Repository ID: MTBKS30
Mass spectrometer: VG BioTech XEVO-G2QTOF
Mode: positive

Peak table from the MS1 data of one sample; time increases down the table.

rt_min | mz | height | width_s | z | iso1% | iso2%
9.07 | 281.246 | 2.2e2 | 4 | - | - | -
9.07 | 91.501 | 1.5e2 | 2 | - | - | -
9.07 | 479.304 | 1.5e2 | 2 | - | - | -
9.07 | 149.929 | 1.5e2 | 11 | - | - | -
9.08 | 337.269 | 2.2e2 | 2 | - | - | -
9.08 | 110.022 | 1.7e2 | 2 | - | - | -
9.08 | 139.987 | 4.2e2 | 4 | - | - | -
9.08 | 355.101 | 1.4e2 | 1 | - | - | -
9.09 | 158.004 | 2.5e2 | 1 | - | - | -
9.09 | 112.518 | 2.0e2 | 5 | - | - | -
9.09 | 449.101 | 2.3e2 | 2 | - | - | -
9.09 | 648.222 | 1.2e2 | 3 | - | - | -
9.10 | 190.955 | 2.0e2 | 4 | - | - | -
9.10 | 227.200 | 1.3e2 | 2 | - | - | -
9.10 | 255.230 | 1.1e2 | 4 | - | - | -
9.11 | 640.244 | 1.4e2 | 2 | - | - | -
9.12 | 181.158 | 1.3e2 | 4 | - | - | -
9.12 | 141.986 | 1.2e2 | 5 | - | - | -
9.13 | 112.516 | 2.1e2 | 2 | - | - | -
9.13 | 452.243 | 1.4e2 | 3 | - | - | -
9.13 | 337.268 | 2.4e2 | 2 | - | - | -
9.13 | 128.108 | 1.1e2 | 4 | - | - | -
9.14 | 297.242 | 1.6e2 | 3 | - | - | -
9.14 | 355.100 | 1.5e2 | 6 | - | - | -
9.14 | 149.929 | 1.5e2 | 11 | - | - | -
9.14 | 148.059 | 1.4e2 | 2 | - | - | -
9.14 | 188.960 | 1.2e2 | 6 | - | - | -
9.15 | 639.232 | 1.6e2 | 7 | - | - | -
9.15 | 240.100 | 1.3e2 | 2 | - | - | -
9.15 | 281.252 | 1.2e2 | 3 | - | - | -
9.16 | 113.014 | 1.9e2 | 4 | - | - | -
9.16 | 279.226 | 1.6e2 | 5 | - | - | -
9.16 | 156.992 | 1.6e2 | 4 | - | - | -
9.16 | 554.273 | 1.2e2 | 4 | - | - | -
9.17 | 139.985 | 2.6e2 | 3 | - | - | -
9.17 | 553.286 | 3.7e2 | 4 | - | - | -
9.17 | 130.048 | 2.0e2 | 4 | - | - | -
9.17 | 243.208 | 2.0e2 | 4 | - | - | -
9.20 | 261.220 | 5.5e2 | 3 | - | - | -
9.20 | 281.247 | 2.5e2 | 4 | - | - | -
